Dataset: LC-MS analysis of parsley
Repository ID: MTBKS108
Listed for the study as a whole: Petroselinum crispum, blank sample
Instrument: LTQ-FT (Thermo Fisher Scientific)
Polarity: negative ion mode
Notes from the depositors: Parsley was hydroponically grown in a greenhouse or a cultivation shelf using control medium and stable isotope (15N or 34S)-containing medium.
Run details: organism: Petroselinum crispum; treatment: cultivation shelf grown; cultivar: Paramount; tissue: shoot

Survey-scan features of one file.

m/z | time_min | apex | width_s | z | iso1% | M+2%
1118.8788 | 47.88 | 2.7e4 | 28 | - | - | -
481.7810 | 47.88 | 2.6e4 | 99 | - | - | -
562.0761 | 47.92 | 1.2e5 | 97 | - | - | -
562.9568 | 47.92 | 1.1e5 | 97 | - | - | -
516.9741 | 47.92 | 1.1e5 | 95 | - | - | -
962.2543 | 47.92 | 1.1e5 | 95 | - | - | -
614.7464 | 47.92 | 1.1e5 | 97 | - | - | -
750.2120 | 47.92 | 1.1e5 | 99 | - | - | -
612.6500 | 47.92 | 1.0e5 | 95 | - | - | -
959.6842 | 47.92 | 9.4e4 | 90 | - | - | -
614.1813 | 47.92 | 9.0e4 | 22 | - | - | -
560.3234 | 47.92 | 8.6e4 | 51 | - | - | -
677.0303 | 47.92 | 8.1e4 | 97 | - | - | -
561.1982 | 47.92 | 8.0e4 | 93 | - | - | -
563.8402 | 47.92 | 7.8e4 | 97 | - | - | -
518.4660 | 47.92 | 7.2e4 | 93 | - | - | -
481.1359 | 47.92 | 7.0e4 | 99 | - | - | -
610.5679 | 47.92 | 6.9e4 | 96 | - | - | -
1299.6246 | 47.92 | 6.7e4 | 13 | 1 | 43 | -
847.0801 | 47.92 | 6.2e4 | 51 | - | - | -
1301.2117 | 47.92 | 5.8e4 | 8 | 1 | 36 | -
846.0829 | 47.92 | 5.6e4 | 53 | - | - | -
483.7269 | 47.92 | 5.5e4 | 93 | - | - | -
479.8510 | 47.92 | 5.2e4 | 58 | - | - | -
518.8404 | 47.92 | 5.1e4 | 99 | - | - | -
482.1042 | 47.92 | 4.7e4 | 95 | - | - | -
518.0923 | 47.92 | 4.6e4 | 56 | - | - | -
613.6964 | 47.92 | 4.5e4 | 101 | - | - | -
345.4828 | 47.92 | 4.3e4 | 15 | - | - | -
562.5161 | 47.92 | 4.0e4 | 53 | - | - | -
751.7812 | 47.92 | 3.9e4 | 53 | - | - | -
517.3466 | 47.92 | 3.9e4 | 49 | - | - | -
845.0880 | 47.92 | 3.8e4 | 101 | - | - | -
520.3430 | 47.92 | 3.4e4 | 53 | 2 | 68 | -
520.9715 | 47.92 | 3.1e4 | 60 | - | - | -
480.8141 | 47.92 | 3.0e4 | 51 | - | - | -
564.2829 | 47.92 | 3.0e4 | 32 | - | - | -
450.7909 | 47.92 | 2.9e4 | 41 | - | - | -
448.2604 | 47.92 | 2.8e4 | 34 | - | - | -
1300.7367 | 47.92 | 2.6e4 | 21 | - | - | -
460.6406 | 47.92 | 2.5e4 | 17 | - | - | -
527.0739 | 47.92 | 2.4e4 | 46 | - | - | -
670.7117 | 47.92 | 2.4e4 | 51 | - | - | -
451.0740 | 47.92 | 2.3e4 | 85 | - | - | -
1299.3695 | 47.92 | 2.3e4 | 20 | - | - | -
690.9580 | 47.95 | 8.6e4 | 24 | - | - | -
649.1191 | 47.95 | 7.7e4 | 42 | - | - | -
789.6725 | 47.95 | 5.3e4 | 11 | - | - | -
480.4924 | 47.95 | 4.7e4 | 96 | - | - | -
1343.8978 | 47.95 | 4.5e4 | 60 | - | - | -
561.6368 | 47.95 | 3.7e4 | 97 | - | - | -
520.7201 | 47.95 | 3.5e4 | 103 | - | - | -
516.2313 | 47.95 | 3.4e4 | 93 | - | - | -
977.2219 | 47.95 | 3.1e4 | 19 | - | - | -
480.1715 | 47.95 | 3.0e4 | 58 | - | - | -
963.5440 | 47.95 | 2.7e4 | 29 | - | - | -
448.5404 | 47.95 | 2.7e4 | 29 | - | - | -
606.1423 | 47.95 | 2.5e4 | 15 | - | - | -
1124.1284 | 47.99 | 8.5e4 | 96 | - | - | -
552.7776 | 47.99 | 6.5e4 | 15 | - | - | -
1127.6558 | 47.99 | 6.5e4 | 47 | - | - | -
1122.3731 | 47.99 | 6.4e4 | 52 | - | - | -
675.7569 | 47.99 | 6.3e4 | 62 | - | - | -
1125.8892 | 47.99 | 5.0e4 | 49 | - | - | -
483.0764 | 47.99 | 5.0e4 | 95 | - | - | -
671.9657 | 47.99 | 4.6e4 | 99 | - | - | -
450.5085 | 47.99 | 3.6e4 | 60 | - | - | -
325.1644 | 47.99 | 3.5e4 | 8 | - | - | -
368.5202 | 47.99 | 3.4e4 | 11 | - | - | -
345.4889 | 47.99 | 3.4e4 | 15 | - | - | -
840.1485 | 47.99 | 3.4e4 | 104 | - | - | -
1129.4288 | 47.99 | 3.0e4 | 49 | - | - | -
1033.2827 | 48.03 | 1.0e5 | 22 | 1 | 64 | -
1354.0239 | 48.03 | 4.7e4 | 49 | - | - | -
519.9664 | 48.03 | 2.8e4 | 56 | - | - | -
449.9443 | 48.03 | 2.8e4 | 100 | - | - | -
539.2133 | 48.06 | 4.1e4 | 17 | - | - | -
1300.9649 | 48.10 | 2.2e4 | 19 | - | - | -
649.1248 | 48.14 | 9.0e4 | 14 | - | - | -
976.7232 | 48.14 | 6.7e4 | 45 | - | - | -
614.2094 | 48.14 | 5.9e4 | 15 | - | - | -
552.7879 | 48.14 | 4.9e4 | 14 | - | - | -
605.1390 | 48.14 | 4.4e4 | 21 | - | - | -
325.1712 | 48.14 | 2.2e4 | 47 | - | - | -
614.1850 | 48.17 | 6.7e4 | 21 | - | - | -
129.8304 | 48.17 | 3.8e4 | 21 | - | - | -
325.1599 | 48.17 | 2.7e4 | 38 | - | - | -
613.2496 | 48.17 | 2.7e4 | 16 | - | - | -
567.3388 | 48.17 | 2.5e4 | 32 | - | - | -
649.1080 | 48.20 | 3.4e4 | 17 | - | - | -
502.5169 | 48.20 | 3.1e4 | 23 | - | - | -
491.2134 | 48.24 | 9.5e4 | 16 | - | - | -
1141.3653 | 48.24 | 7.1e4 | 14 | 1 | 76 | -
690.9718 | 48.24 | 5.8e4 | 19 | - | - | -
502.5259 | 48.24 | 3.0e4 | 18 | - | - | -
784.1658 | 48.24 | 2.6e4 | 16 | - | - | -
650.1213 | 48.24 | 2.6e4 | 42 | - | - | -
857.2260 | 48.27 | 5.6e4 | 8 | 2 | 74 | -
712.1361 | 48.27 | 4.5e4 | 21 | 1 | 28 | -
1381.8797 | 48.27 | 4.5e4 | 38 | - | - | -
1107.3614 | 48.27 | 3.9e4 | 36 | 1 | 61 | -
649.1700 | 48.27 | 2.8e4 | 23 | - | - | -
608.1602 | 48.27 | 2.6e4 | 10 | - | - | -
939.2683 | 48.27 | 2.5e4 | 18 | - | - | -
417.1768 | 48.31 | 5.6e4 | 19 | - | - | -
533.0940 | 48.31 | 3.5e4 | 12 | - | - | -
831.3297 | 48.31 | 2.5e4 | 14 | - | - | -
831.2204 | 48.31 | 2.5e4 | 27 | - | - | -
368.5223 | 48.31 | 2.3e4 | 25 | - | - | -
685.1173 | 48.31 | 2.1e4 | 18 | - | - | -
719.1826 | 48.34 | 6.6e4 | 16 | 1 | 36 | -
1246.3657 | 48.37 | 5.7e4 | 11 | 1 | 39 | -
467.2136 | 48.37 | 3.7e4 | 36 | - | - | -
415.1612 | 48.37 | 3.0e4 | 18 | - | - | -
1059.3580 | 48.37 | 2.5e4 | 13 | 1 | 68 | -
1029.3109 | 48.41 | 3.1e4 | 13 | - | - | -
1123.3532 | 48.41 | 2.7e4 | 17 | - | - | -
1105.3432 | 48.44 | 5.6e4 | 17 | 1 | 72 | -
631.2247 | 48.44 | 4.1e4 | 15 | - | - | -
1329.2374 | 48.44 | 3.8e4 | 17 | 1 | 56 | -
1111.2609 | 48.44 | 2.5e4 | 13 | 1 | 61 | -
813.1736 | 48.48 | 5.8e4 | 17 | 1 | 56 | -
1089.3695 | 48.48 | 3.9e4 | 11 | - | - | -
455.2137 | 48.48 | 3.6e4 | 15 | - | - | -
742.1472 | 48.48 | 3.4e4 | 15 | - | - | -
1135.3546 | 48.52 | 1.1e5 | 15 | 1 | 56 | 24
682.1597 | 48.52 | 8.1e4 | 13 | - | - | -
1141.2713 | 48.52 | 7.5e4 | 15 | 1 | 78 | 31
551.1985 | 48.52 | 4.2e4 | 23 | 1 | 38 | -
493.2291 | 48.52 | 4.0e4 | 15 | - | - | -
1147.3765 | 48.52 | 2.6e4 | 19 | 1 | 69 | -
679.1148 | 48.52 | 2.4e4 | 31 | - | - | -
614.1984 | 48.55 | 3.3e4 | 13 | - | - | -
690.9729 | 48.55 | 3.3e4 | 28 | - | - | -
679.1276 | 48.58 | 4.3e4 | 19 | - | - | -
445.2081 | 48.58 | 3.1e4 | 13 | - | - | -
1095.3586 | 48.58 | 3.1e4 | 10 | 1 | 49 | -
1125.3678 | 48.62 | 1.2e5 | 15 | 1 | 68 | -
883.3249 | 48.62 | 9.7e4 | 13 | 1 | 55 | -
545.1881 | 48.62 | 5.7e4 | 13 | - | - | -
625.3077 | 48.62 | 4.4e4 | 19 | 1 | 29 | -
927.3144 | 48.62 | 3.3e4 | 11 | - | - | -
502.5020 | 48.62 | 3.2e4 | 32 | - | - | -
878.2128 | 48.62 | 3.0e4 | 15 | 2 | 84 | -
325.1505 | 48.62 | 2.2e4 | 31 | - | - | -
368.5031 | 48.62 | 2.2e4 | 23 | - | - | -
755.4073 | 48.62 | 2.1e4 | 26 | - | - | -
682.1629 | 48.65 | 1.1e5 | 41 | - | - | -
1024.3469 | 48.65 | 1.0e5 | 13 | 1 | 60 | -
845.3109 | 48.65 | 2.9e4 | 33 | - | - | -
1179.3434 | 48.65 | 2.4e4 | 11 | - | - | -
614.1650 | 48.69 | 6.1e4 | 21 | - | - | -
690.9334 | 48.69 | 5.2e4 | 15 | - | - | -
633.1831 | 48.69 | 4.8e4 | 15 | 1 | 51 | -
843.2940 | 48.69 | 2.7e4 | 21 | - | - | -
345.4724 | 48.69 | 2.5e4 | 29 | - | - | -
429.1404 | 48.73 | 1.2e5 | 24 | 1 | 24 | -
1360.2452 | 48.73 | 7.0e4 | 41 | 1 | 44 | -
473.1301 | 48.73 | 6.5e4 | 22 | - | - | -
1360.2237 | 48.73 | 5.8e4 | 21 | 1 | 44 | -
893.7186 | 48.73 | 4.3e4 | 20 | 2 | 80 | -
1283.3909 | 48.73 | 3.9e4 | 17 | - | - | -
614.1861 | 48.77 | 6.7e4 | 19 | - | - | -
561.1461 | 48.77 | 5.2e4 | 22 | - | - | -
1108.2429 | 48.77 | 3.3e4 | 21 | - | - | -
368.5137 | 48.77 | 3.3e4 | 19 | - | - | -
1107.2183 | 48.77 | 3.1e4 | 22 | - | - | -
871.3238 | 48.77 | 2.9e4 | 16 | 1 | 67 | -
502.5182 | 48.77 | 2.8e4 | 21 | - | - | -
345.4817 | 48.77 | 2.7e4 | 37 | - | - | -
679.1279 | 48.80 | 6.1e4 | 22 | - | - | -
614.1762 | 48.80 | 5.3e4 | 20 | - | - | -
690.9483 | 48.80 | 4.9e4 | 22 | - | - | -
789.6398 | 48.80 | 4.3e4 | 20 | - | - | -
552.7600 | 48.80 | 4.0e4 | 16 | - | - | -
502.5096 | 48.80 | 2.3e4 | 29 | - | - | -
345.4783 | 48.80 | 2.3e4 | 18 | - | - | -
855.2327 | 48.83 | 1.2e5 | 19 | 1 | 39 | 17
1359.2413 | 48.83 | 1.1e5 | 43 | - | - | -
875.3564 | 48.83 | 1.0e5 | 14 | 1 | 44 | -
493.2292 | 48.83 | 8.0e4 | 13 | 1 | 23 | -
1127.3825 | 48.83 | 5.9e4 | 16 | 1 | 46 | -
552.7499 | 48.83 | 5.0e4 | 23 | - | - | -
787.2673 | 48.83 | 4.0e4 | 18 | - | - | -
683.1726 | 48.83 | 2.9e4 | 23 | - | - | -
368.5067 | 48.83 | 2.6e4 | 35 | - | - | -
519.5908 | 48.86 | 2.6e4 | 29 | - | - | -
1107.3305 | 48.86 | 2.3e4 | 24 | 1 | 59 | -
893.2163 | 48.90 | 6.0e4 | 18 | - | - | -
567.3383 | 48.90 | 3.9e4 | 20 | - | - | -
949.4668 | 48.90 | 3.0e4 | 11 | - | - | -
135.8328 | 48.90 | 2.9e4 | 31 | - | - | -
482.4280 | 48.90 | 2.5e4 | 45 | - | - | -
680.1303 | 48.90 | 2.3e4 | 37 | - | - | -
919.3454 | 48.93 | 3.5e4 | 16 | - | - | -
1202.4996 | 48.93 | 2.2e4 | 10 | - | - | -
1171.3743 | 48.96 | 5.6e4 | 12 | 1 | 70 | -
614.1864 | 48.96 | 5.1e4 | 22 | - | - | -
1381.8879 | 48.96 | 3.8e4 | 21 | - | - | -
789.6644 | 48.96 | 3.4e4 | 21 | - | - | -
1105.5223 | 48.96 | 3.4e4 | 29 | - | - | -
502.5188 | 48.96 | 2.5e4 | 19 | - | - | -
679.1167 | 48.96 | 2.3e4 | 16 | - | - | -
1005.2300 | 48.99 | 5.3e4 | 19 | - | - | -
729.0969 | 48.99 | 5.3e4 | 20 | 1 | 24 | -
690.9626 | 48.99 | 5.0e4 | 26 | - | - | -
552.7708 | 48.99 | 4.5e4 | 16 | - | - | -
1361.2524 | 48.99 | 2.5e4 | 15 | - | - | -
811.3044 | 49.03 | 3.3e4 | 16 | - | - | -
1169.5083 | 49.03 | 2.3e4 | 14 | - | - | -
1355.5742 | 49.06 | 8.0e4 | 10 | 1 | 76 | 22
679.1281 | 49.06 | 5.0e4 | 15 | - | - | -
577.2138 | 49.06 | 2.7e4 | 14 | - | - | -
693.2772 | 49.06 | 2.6e4 | 16 | - | - | -
740.2778 | 49.06 | 2.3e4 | 14 | - | - | -
713.3963 | 49.06 | 2.2e4 | 12 | - | - | -
1123.5013 | 49.09 | 3.1e4 | 11 | - | - | -
1068.3380 | 49.09 | 3.1e4 | 12 | - | - | -
1327.4326 | 49.09 | 2.8e4 | 11 | 1 | 96 | -
1199.4783 | 49.09 | 2.3e4 | 10 | 1 | 68 | -
565.3229 | 49.13 | 4.2e4 | 15 | - | - | -
593.1512 | 49.13 | 3.9e4 | 21 | - | - | -
947.4516 | 49.13 | 2.3e4 | 14 | - | - | -
596.2139 | 49.16 | 7.6e4 | 19 | 1 | 34 | -
1320.3632 | 49.16 | 2.8e4 | 13 | - | - | -
1125.3689 | 49.19 | 1.2e5 | 13 | 1 | 50 | -
873.3400 | 49.19 | 8.3e4 | 13 | 1 | 53 | -
1089.3687 | 49.19 | 6.3e4 | 13 | 1 | 52 | -
445.2080 | 49.19 | 5.7e4 | 12 | 1 | 25 | -
837.3403 | 49.19 | 4.5e4 | 13 | 1 | 44 | -
1413.4333 | 49.19 | 4.4e4 | 9 | 1 | 85 | 43
939.2785 | 49.19 | 3.2e4 | 10 | - | - | -
552.7641 | 49.19 | 2.9e4 | 24 | - | - | -
409.2078 | 49.19 | 2.8e4 | 16 | - | - | -
1243.3039 | 49.19 | 2.6e4 | 14 | 1 | 50 | -
455.2134 | 49.21 | 1.0e5 | 15 | 1 | 23 | -
1095.3583 | 49.21 | 3.9e4 | 10 | - | - | -
552.7737 | 49.21 | 3.1e4 | 27 | - | - | -
1387.3056 | 49.21 | 2.6e4 | 14 | 2 | 139 | -
1191.3074 | 49.24 | 4.9e4 | 16 | 1 | 68 | 41
1133.2655 | 49.24 | 3.7e4 | 14 | - | - | -
511.2398 | 49.24 | 3.4e4 | 18 | - | - | -
1047.2285 | 49.24 | 2.8e4 | 12 | 2 | 96 | -
1163.2765 | 49.27 | 8.0e4 | 14 | 1 | 60 | 22
565.2141 | 49.30 | 7.2e4 | 14 | 1 | 21 | -
1032.2229 | 49.30 | 5.3e4 | 14 | 2 | 97 | -
692.6423 | 49.30 | 4.3e4 | 20 | 2 | 69 | -
1101.3687 | 49.30 | 2.8e4 | 14 | 1 | 48 | -
753.3911 | 49.30 | 2.5e4 | 20 | - | - | -
885.3405 | 49.30 | 2.1e4 | 16 | - | - | -
1075.2227 | 49.33 | 8.4e4 | 14 | 2 | 104 | -
1060.2186 | 49.33 | 6.5e4 | 15 | 2 | 100 | -
1385.2947 | 49.33 | 5.3e4 | 20 | 1 | 68 | -
1137.3702 | 49.33 | 4.0e4 | 20 | 1 | 61 | -
614.1632 | 49.33 | 2.8e4 | 16 | - | - | -
587.1410 | 49.33 | 2.5e4 | 15 | - | - | -
1071.3582 | 49.33 | 2.4e4 | 19 | - | - | -
1017.2174 | 49.33 | 2.3e4 | 17 | 2 | 91 | -
552.7482 | 49.33 | 2.3e4 | 16 | - | - | -
1103.2177 | 49.36 | 8.7e4 | 10 | 2 | 82 | -
453.1039 | 49.36 | 5.2e4 | 15 | - | - | -
421.2079 | 49.36 | 4.1e4 | 13 | - | - | -
691.2615 | 49.36 | 3.5e4 | 18 | 1 | 31 | -
736.1245 | 49.36 | 3.2e4 | 17 | - | - | -
1189.2554 | 49.36 | 3.1e4 | 15 | 1 | 50 | -
1247.2999 | 49.36 | 2.4e4 | 10 | - | - | -
1443.7986 | 49.36 | 2.2e4 | 10 | - | - | -
692.1408 | 49.39 | 7.9e4 | 20 | 1 | 38 | -
735.6425 | 49.39 | 7.1e4 | 10 | - | - | -
635.2560 | 49.39 | 6.3e4 | 19 | 1 | 35 | -
1193.3596 | 49.39 | 5.2e4 | 13 | 1 | 71 | 25
735.1594 | 49.39 | 3.2e4 | 17 | 1 | 33 | -
1299.2930 | 49.39 | 2.9e4 | 42 | 1 | 58 | -
879.4238 | 49.39 | 2.7e4 | 13 | - | - | -
695.3489 | 49.39 | 2.4e4 | 28 | 1 | 30 | -
459.2236 | 49.42 | 5.9e4 | 17 | 1 | 26 | -
413.2182 | 49.42 | 5.9e4 | 17 | 1 | 24 | -
1107.3582 | 49.42 | 3.9e4 | 19 | 1 | 54 | 22
905.4402 | 49.45 | 3.5e4 | 14 | 1 | 49 | -
613.2712 | 49.45 | 3.1e4 | 12 | - | - | -
483.2086 | 49.48 | 8.6e4 | 17 | 1 | 23 | -
591.1719 | 49.48 | 2.4e4 | 19 | - | - | -
699.1670 | 49.48 | 2.4e4 | 12 | - | - | -
651.1557 | 49.52 | 6.3e4 | 53 | 1 | 34 | -
663.1926 | 49.55 | 1.0e5 | 14 | 1 | 36 | 6
993.2896 | 49.55 | 6.6e4 | 14 | 1 | 50 | -
607.2036 | 49.55 | 6.0e4 | 14 | 1 | 31 | -
789.2827 | 49.55 | 4.3e4 | 15 | - | - | -
539.2135 | 49.55 | 2.3e4 | 35 | - | - | -
841.4080 | 49.58 | 2.2e4 | 11 | - | - | -
563.1408 | 49.61 | 2.4e4 | 42 | - | - | -
614.1714 | 49.61 | 2.2e4 | 13 | - | - | -
607.3337 | 49.65 | 8.3e4 | 17 | 1 | 30 | -
915.4450 | 49.65 | 7.7e4 | 9 | 1 | 39 | 12
1127.3846 | 49.65 | 6.0e4 | 19 | 1 | 49 | -
609.1462 | 49.65 | 3.8e4 | 44 | - | - | -
510.2192 | 49.65 | 3.6e4 | 15 | - | - | -
689.3022 | 49.65 | 3.4e4 | 13 | 1 | 40 | -
1117.3639 | 49.65 | 2.3e4 | 28 | 1 | 57 | -
903.3518 | 49.65 | 2.2e4 | 15 | 1 | 40 | -
489.1977 | 49.67 | 9.0e4 | 19 | 1 | 26 | -
1183.3746 | 49.67 | 4.2e4 | 27 | 1 | 72 | 22
777.2242 | 49.67 | 2.7e4 | 17 | 1 | 35 | -
633.1828 | 49.74 | 2.2e4 | 20 | 1 | 40 | -
647.2356 | 49.74 | 2.1e4 | 72 | - | - | -
691.1510 | 49.81 | 1.2e5 | 18 | 1 | 33 | -
711.3081 | 49.81 | 6.9e4 | 20 | 1 | 33 | -
735.1224 | 49.81 | 2.3e4 | 20 | 1 | 26 | -
565.3231 | 49.84 | 1.1e5 | 14 | 1 | 31 | -
551.1409 | 49.84 | 8.5e4 | 16 | 1 | 23 | -
703.2820 | 49.84 | 4.9e4 | 14 | 1 | 40 | -
1067.3265 | 49.87 | 2.4e4 | 12 | 1 | 36 | -
681.3702 | 49.91 | 1.2e5 | 33 | 1 | 30 | 6
419.1924 | 49.91 | 5.8e4 | 14 | - | - | -
653.1718 | 49.91 | 4.4e4 | 12 | 1 | 28 | -
637.2140 | 49.91 | 4.3e4 | 16 | 1 | 30 | -
513.1549 | 49.91 | 2.7e4 | 36 | 1 | 30 | -
417.1768 | 49.91 | 2.3e4 | 16 | - | - | -
481.1719 | 49.97 | 5.5e4 | 18 | 1 | 24 | -
626.1200 | 49.97 | 4.5e4 | 21 | - | - | -
1125.2748 | 49.97 | 4.3e4 | 12 | 1 | 59 | 23
1131.3578 | 49.97 | 3.9e4 | 8 | 1 | 62 | -
999.2800 | 49.97 | 3.8e4 | 15 | 1 | 57 | -
1069.2476 | 49.97 | 3.6e4 | 19 | 1 | 64 | -
899.1906 | 49.97 | 3.2e4 | 16 | 1 | 40 | -
421.2081 | 49.97 | 2.9e4 | 19 | - | - | -
541.1928 | 49.97 | 2.5e4 | 19 | 1 | 35 | -
939.3153 | 50.01 | 1.0e5 | 12 | 1 | 45 | -
753.3917 | 50.01 | 7.6e4 | 21 | 1 | 33 | -
575.1411 | 50.01 | 7.6e4 | 25 | 1 | 28 | -
614.1842 | 50.01 | 3.2e4 | 25 | - | - | -
690.9584 | 50.01 | 3.1e4 | 27 | - | - | -
1093.2476 | 50.01 | 2.7e4 | 19 | 1 | 66 | -
625.3082 | 50.01 | 2.1e4 | 12 | - | - | -
651.1203 | 50.04 | 6.7e4 | 25 | 1 | 36 | -
842.1741 | 50.04 | 5.1e4 | 21 | 2 | 86 | -
580.0948 | 50.04 | 3.1e4 | 25 | - | - | -
911.2843 | 50.04 | 2.8e4 | 15 | - | - | -
1360.2830 | 50.04 | 2.4e4 | 15 | 2 | 129 | -
1197.2610 | 50.08 | 1.1e5 | 25 | 1 | 56 | 26
975.3167 | 50.08 | 4.4e4 | 15 | 1 | 58 | -
1036.1693 | 50.08 | 4.0e4 | 15 | - | - | -
614.1716 | 50.08 | 3.4e4 | 17 | - | - | -
1144.2290 | 50.08 | 3.1e4 | 10 | 2 | 88 | -
690.9384 | 50.08 | 3.1e4 | 13 | - | - | -
699.1783 | 50.08 | 2.8e4 | 23 | 1 | 43 | -
885.1736 | 50.08 | 2.8e4 | 19 | 2 | 101 | -
1081.2477 | 50.08 | 2.6e4 | 21 | 1 | 49 | -
737.2702 | 50.08 | 2.6e4 | 19 | - | - | -
311.0562 | 50.08 | 2.3e4 | 17 | - | - | -
1294.2618 | 50.11 | 6.7e4 | 12 | 2 | 127 | -
501.1617 | 50.11 | 3.5e4 | 25 | - | - | -
583.1198 | 50.11 | 2.6e4 | 23 | - | - | -
552.7925 | 50.11 | 2.2e4 | 33 | - | - | -
963.3166 | 50.15 | 1.2e5 | 13 | 1 | 35 | -
1283.2616 | 50.15 | 9.1e4 | 17 | 1 | 66 | 30
793.2566 | 50.15 | 2.9e4 | 19 | 1 | 45 | -
552.7639 | 50.15 | 2.7e4 | 21 | - | - | -
445.2081 | 50.15 | 2.4e4 | 13 | - | - | -
1105.5084 | 50.15 | 2.3e4 | 25 | - | - | -
975.2437 | 50.18 | 7.1e4 | 17 | 1 | 47 | -
481.2295 | 50.18 | 6.8e4 | 19 | - | - | -
739.1887 | 50.18 | 4.3e4 | 17 | 1 | 32 | -
999.3378 | 50.18 | 2.8e4 | 15 | 1 | 32 | -
690.9690 | 50.18 | 2.7e4 | 13 | - | - | -
552.7786 | 50.18 | 2.1e4 | 19 | - | - | -
641.1245 | 50.18 | 2.1e4 | 19 | - | - | -
1165.4789 | 50.22 | 6.6e4 | 15 | 1 | 47 | 26
1223.5218 | 50.22 | 4.4e4 | 15 | 1 | 57 | -
614.1958 | 50.22 | 3.0e4 | 15 | - | - | -
1033.2852 | 50.22 | 2.9e4 | 13 | 1 | 59 | 33
901.2426 | 50.22 | 2.4e4 | 22 | 1 | 42 | -
515.1772 | 50.25 | 3.9e4 | 15 | - | - | -
597.1828 | 50.25 | 2.6e4 | 24 | - | - | -
1107.4368 | 50.25 | 2.6e4 | 21 | - | - | -
1381.8733 | 50.25 | 2.3e4 | 17 | - | - | -
447.2237 | 50.29 | 3.6e4 | 12 | - | - | -
1001.4462 | 50.29 | 2.5e4 | 10 | 1 | 55 | -
977.2953 | 50.29 | 2.5e4 | 18 | - | - | -
631.2820 | 50.32 | 5.3e4 | 12 | 1 | 34 | -
459.1510 | 50.32 | 2.3e4 | 14 | - | - | -
573.1253 | 50.32 | 2.1e4 | 24 | 1 | 33 | -
651.1560 | 50.36 | 2.9e4 | 20 | - | - | -
573.2556 | 50.36 | 2.4e4 | 12 | - | - | -
705.2034 | 50.39 | 4.7e4 | 14 | 1 | 45 | -
459.1872 | 50.39 | 3.7e4 | 16 | 1 | 27 | -
651.1480 | 50.39 | 3.1e4 | 88 | - | - | -
761.2296 | 50.42 | 3.6e4 | 12 | 1 | 34 | -
489.1978 | 50.45 | 7.8e4 | 18 | 1 | 23 | -
709.1772 | 50.45 | 6.7e4 | 12 | 1 | 36 | 13
539.2345 | 50.48 | 3.4e4 | 16 | 1 | 26 | -
937.4297 | 50.48 | 2.1e4 | 14 | - | - | -
607.3337 | 50.51 | 4.1e4 | 20 | 1 | 35 | -
679.3543 | 50.51 | 3.9e4 | 20 | - | - | -
913.4299 | 50.51 | 3.2e4 | 12 | 1 | 41 | -
627.2506 | 50.51 | 2.3e4 | 14 | - | - | -
917.4607 | 50.55 | 9.6e4 | 12 | 1 | 41 | 12
941.3305 | 50.55 | 7.7e4 | 16 | 1 | 45 | 15
1143.3803 | 50.55 | 5.4e4 | 14 | 1 | 62 | 21
1073.3736 | 50.55 | 2.1e4 | 16 | - | - | -
